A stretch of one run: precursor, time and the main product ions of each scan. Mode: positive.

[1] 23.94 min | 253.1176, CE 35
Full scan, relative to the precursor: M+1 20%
strong (>30%): 182.0610
medium (5-30%): 207.0719 235.0556

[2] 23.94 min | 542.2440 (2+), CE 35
strong (>30%): 533.5302 460.9592
medium (5-30%): 482.9557 964.5056 524.5143 823.3629 473.7593 534.4454 920.4819 511.2162 748.4496 965.4280 805.4875 806.4954

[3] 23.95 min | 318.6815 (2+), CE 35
strong (>30%): 289.0760 270.1935 261.1802
medium (5-30%): 310.0837 504.3926 289.7863 272.2634 247.1953 261.7886 229.0670 382.3137 252.7077 270.8394 115.9674

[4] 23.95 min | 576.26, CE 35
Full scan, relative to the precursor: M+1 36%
strong (>30%): 558.3891 459.2544 540.3420
medium (5-30%): 441.2745 344.2565 361.1485 523.1337 564.2451 566.6833 557.7183 498.4651 343.3289 413.1898 325.8886

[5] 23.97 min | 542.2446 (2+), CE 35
strong (>30%): 533.5070 482.8490
medium (5-30%): 964.4658 460.7714 461.4868 524.4460 965.4367 511.4817 823.4942 534.4435 748.4151 817.2776 805.6212 473.9558

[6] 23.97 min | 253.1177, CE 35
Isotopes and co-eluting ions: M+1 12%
strong (>30%): 182.0845
medium (5-30%): 207.0255 235.0802

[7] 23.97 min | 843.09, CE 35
strong (>30%): 705.5640 825.6752 600.2051 807.2094
medium (5-30%): 755.0959 808.6708 620.0613 745.3636 317.3468 688.3942 441.3317 824.6639 606.6432 619.2210

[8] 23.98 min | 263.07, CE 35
strong (>30%): 245.0287 169.8570
medium (5-30%): 226.9554

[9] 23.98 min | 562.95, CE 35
strong (>30%): 294.2101 482.4464 525.2327 545.0990 547.8550 552.5394 520.4368 527.6344 556.4311 526.4227 519.1373 535.3868
medium (5-30%): 453.3444 528.6242

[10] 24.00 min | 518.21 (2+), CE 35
strong (>30%): 469.2836
medium (5-30%): 469.9277
weak (<5%): 460.6059

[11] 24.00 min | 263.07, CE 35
strong (>30%): 244.9996
medium (5-30%): 169.8264 227.0313

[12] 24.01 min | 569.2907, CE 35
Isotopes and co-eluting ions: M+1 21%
strong (>30%): 470.2868 373.1962
medium (5-30%): 422.3036 226.0550 552.4764 560.0950 551.2229 356.2303 544.9698
weak (<5%): 547.3135

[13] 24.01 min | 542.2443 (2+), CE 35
strong (>30%): 534.0032 533.3148 460.9658 483.0764 524.7807
medium (5-30%): 474.1234 823.3994 511.6597 824.5217 964.4868 965.5556 464.8685 525.5386 748.4377

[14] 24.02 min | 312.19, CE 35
strong (>30%): 197.0586
medium (5-30%): 213.1407 169.0601 183.1294
weak (<5%): 286.2431 295.0631

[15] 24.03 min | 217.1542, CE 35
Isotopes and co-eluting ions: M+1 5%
strong (>30%): 71.9023 198.9611 171.0300 117.9578

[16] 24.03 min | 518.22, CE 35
strong (>30%): 469.4515
medium (5-30%): 509.8256

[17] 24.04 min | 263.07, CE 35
strong (>30%): 245.0334
medium (5-30%): 169.8397 227.0267

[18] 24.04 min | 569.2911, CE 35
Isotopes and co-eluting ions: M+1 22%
strong (>30%): 470.2655 373.2501
medium (5-30%): 422.4039 551.4526 560.5519
weak (<5%): 545.5987 353.3531 552.6280 356.2570 226.0416

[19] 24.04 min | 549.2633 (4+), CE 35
strong (>30%): 540.7238 1984.3347 536.4462
medium (5-30%): 1980.5115 1994.6381 1979.4476 1992.3523 1996.0433 1987.7147 1997.0383 1886.6012 534.7632 1998.6166 487.9746

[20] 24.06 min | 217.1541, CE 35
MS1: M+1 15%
strong (>30%): 71.8866 198.9811 171.0683 118.0203

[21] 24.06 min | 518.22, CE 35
strong (>30%): 469.3287 469.9555
medium (5-30%): 509.7728 460.6649

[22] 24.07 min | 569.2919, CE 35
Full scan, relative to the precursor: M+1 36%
strong (>30%): 470.3557 373.2238
medium (5-30%): 422.3799 550.2606 552.4421 356.3845 258.1010 226.1298 530.5797
weak (<5%): 551.2391 523.2491 496.0219 547.1503

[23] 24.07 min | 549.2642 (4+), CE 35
strong (>30%): 540.6914 1988.1588 536.3051
medium (5-30%): 1992.1544 534.7667 1944.5895 1973.5378 696.1332 608.0508 575.5728 1919.7340 574.6529
weak (<5%): 1883.1063 1981.4034

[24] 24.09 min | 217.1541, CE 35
strong (>30%): 71.9897 198.9494 171.0701
medium (5-30%): 118.0191 207.7547

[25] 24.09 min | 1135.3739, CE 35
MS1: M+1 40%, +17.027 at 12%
strong (>30%): 1007.5111
medium (5-30%): 931.1293

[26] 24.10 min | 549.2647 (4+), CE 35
strong (>30%): 540.6947 536.2794
medium (5-30%): 1998.7811 1964.3871 534.7519 575.4967 1992.4862 540.0533
weak (<5%): 695.8530 810.6551 574.3824 1986.4667 498.0783

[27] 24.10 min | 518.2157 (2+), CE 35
strong (>30%): 469.5070
medium (5-30%): 470.3328 509.9174 460.6359

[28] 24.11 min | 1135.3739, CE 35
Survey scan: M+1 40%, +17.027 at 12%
strong (>30%): 1132.8987
medium (5-30%): 1062.5310 1021.3944

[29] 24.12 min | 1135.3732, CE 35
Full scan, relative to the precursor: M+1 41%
strong (>30%): 1019.5862 842.0927
medium (5-30%): 840.7068

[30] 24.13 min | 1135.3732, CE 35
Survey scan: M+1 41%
strong (>30%): 1100.0724 853.8798

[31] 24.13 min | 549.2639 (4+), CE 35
strong (>30%): 540.5807 536.1827
medium (5-30%): 1998.9171 534.7918 1942.4078 607.9821 492.1661 1997.1306 602.1874
weak (<5%): 574.4643 1973.7111 483.0377 1983.3317 1993.8167

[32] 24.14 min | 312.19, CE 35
strong (>30%): 196.9502 213.1053
medium (5-30%): 169.0156

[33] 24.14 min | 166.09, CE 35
strong (>30%): 120.0013
medium (5-30%): 148.9587

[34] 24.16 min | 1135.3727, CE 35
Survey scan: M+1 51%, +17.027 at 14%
strong (>30%): 854.1189 477.4654

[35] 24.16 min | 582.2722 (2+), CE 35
strong (>30%): 573.4370 943.4730 953.5127 564.5243 513.7562 545.6520 726.7471 491.9796 505.0553 944.4896 555.6464
medium (5-30%): 522.9433 954.5629 466.6135

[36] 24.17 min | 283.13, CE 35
strong (>30%): 265.1328 182.0746 237.1220
weak (<5%): 165.1228

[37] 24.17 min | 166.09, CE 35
strong (>30%): 120.0307
medium (5-30%): 148.9758

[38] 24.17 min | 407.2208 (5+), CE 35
strong (>30%): 447.0159 400.5091 451.2548 442.6943
medium (5-30%): 232.1866 394.9935 591.5454 389.2089 353.2493 352.6068 396.9684 476.9005 1979.8269 470.2033

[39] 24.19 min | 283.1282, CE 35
strong (>30%): 265.1425 181.9769 237.1851

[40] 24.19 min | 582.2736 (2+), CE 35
strong (>30%): 564.6580 953.4136 943.6151 573.5146 523.0481 545.4849
medium (5-30%): 517.9029 514.0260 599.2765 547.9186 698.8829 944.7597 560.5021 660.2797

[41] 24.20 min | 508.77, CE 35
strong (>30%): 232.2141 470.1250 475.8444
medium (5-30%): 500.8454 491.4061 500.0803 472.2432 296.2083 490.4260 233.2075 473.1653 474.0838 427.3862 481.8033

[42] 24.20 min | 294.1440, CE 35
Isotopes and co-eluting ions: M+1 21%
strong (>30%): 277.1240
medium (5-30%): 147.0804 276.1104 259.1145 130.0401
weak (<5%): 119.9764

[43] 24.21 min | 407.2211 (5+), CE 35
strong (>30%): 400.5863 447.0536 442.6682 451.3575
medium (5-30%): 1866.1993 232.2195 476.9919 395.1110 397.0910 352.2884 417.6516 472.8911 381.4724 536.5969

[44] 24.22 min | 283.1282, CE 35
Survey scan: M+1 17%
strong (>30%): 182.0002 265.1415 237.1692
medium (5-30%): 165.0334

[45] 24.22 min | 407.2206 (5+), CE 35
strong (>30%): 1993.6727
medium (5-30%): 1999.5966 446.9292 400.6228 451.3017 442.6200 232.1926
weak (<5%): 352.9832 1964.9896 1962.7468

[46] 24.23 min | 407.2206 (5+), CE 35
strong (>30%): 400.6327 447.0880 1968.5719 1977.8500 442.4776 1997.8439 1998.7494 451.1618 395.1926 352.4904
medium (5-30%): 1943.5895 477.0411 1903.9691 1948.6898

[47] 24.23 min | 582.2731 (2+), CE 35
strong (>30%): 573.3193 953.4495 564.4922 943.4769 522.8651 954.5359 513.8931
medium (5-30%): 574.0220 680.5918 616.2698 484.1361 640.3514 660.5385 935.5786

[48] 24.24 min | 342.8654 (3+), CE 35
strong (>30%): 456.5315
medium (5-30%): 447.5798 445.4576 230.1900
weak (<5%): 387.7069 116.0134

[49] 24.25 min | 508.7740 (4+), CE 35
strong (>30%): 1969.0920 1882.5730
medium (5-30%): 601.2840 1952.7699 1983.5536 1898.9882 1988.8201 595.5445 635.8235

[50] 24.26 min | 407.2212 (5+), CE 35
strong (>30%): 1877.4021 1987.1700 1964.4152 400.6435 447.0150
medium (5-30%): 1974.6902 1968.9935 1945.0549 1969.7772 451.3788 1999.2987 353.0510 442.5935 1989.5920

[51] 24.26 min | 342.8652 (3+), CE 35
strong (>30%): 456.5059
medium (5-30%): 447.5702 445.5344 230.1522
weak (<5%): 387.9543

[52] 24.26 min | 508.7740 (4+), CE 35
strong (>30%): 601.3553 1989.4026
medium (5-30%): 1939.1033 595.4984 1977.7484 1910.3922 1904.6747 635.7536 1934.5448 1954.5925 1899.4387 1946.7523 1966.0856 232.1911

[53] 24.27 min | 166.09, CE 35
strong (>30%): 119.9306
medium (5-30%): 148.8774

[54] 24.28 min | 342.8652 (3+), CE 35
strong (>30%): 456.5402
medium (5-30%): 447.5519 445.2780

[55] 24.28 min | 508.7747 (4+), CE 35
strong (>30%): 601.3077 1892.3402 1981.5070 1997.9489
medium (5-30%): 595.5263 1882.1584 1818.0828 1970.0134 635.6539 837.2715 1974.3158 1984.9994 1982.1842 591.5963

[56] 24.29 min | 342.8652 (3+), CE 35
strong (>30%): 456.5769
medium (5-30%): 447.5461 445.6496 388.0542 457.4883
weak (<5%): 448.4488 115.9333

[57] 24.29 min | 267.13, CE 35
strong (>30%): 249.0993
medium (5-30%): 119.9519

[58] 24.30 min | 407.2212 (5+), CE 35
strong (>30%): 400.5592 446.9614 451.3294 352.7658
medium (5-30%): 442.5330 1999.5134 1952.6859 232.2624 1989.8899 1927.8348 394.8922 1919.2689 1998.5414 591.5777

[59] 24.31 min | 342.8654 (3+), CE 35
strong (>30%): 456.5224
medium (5-30%): 447.5641 445.5497 457.4034

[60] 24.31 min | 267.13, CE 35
strong (>30%): 249.0765
medium (5-30%): 120.0586

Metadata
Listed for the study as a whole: food metagenome, blank sample
MS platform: LTQ-FT (Thermo Fisher Scientific)
Sample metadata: organism: food metagenome; food: Pork hum
Dataset: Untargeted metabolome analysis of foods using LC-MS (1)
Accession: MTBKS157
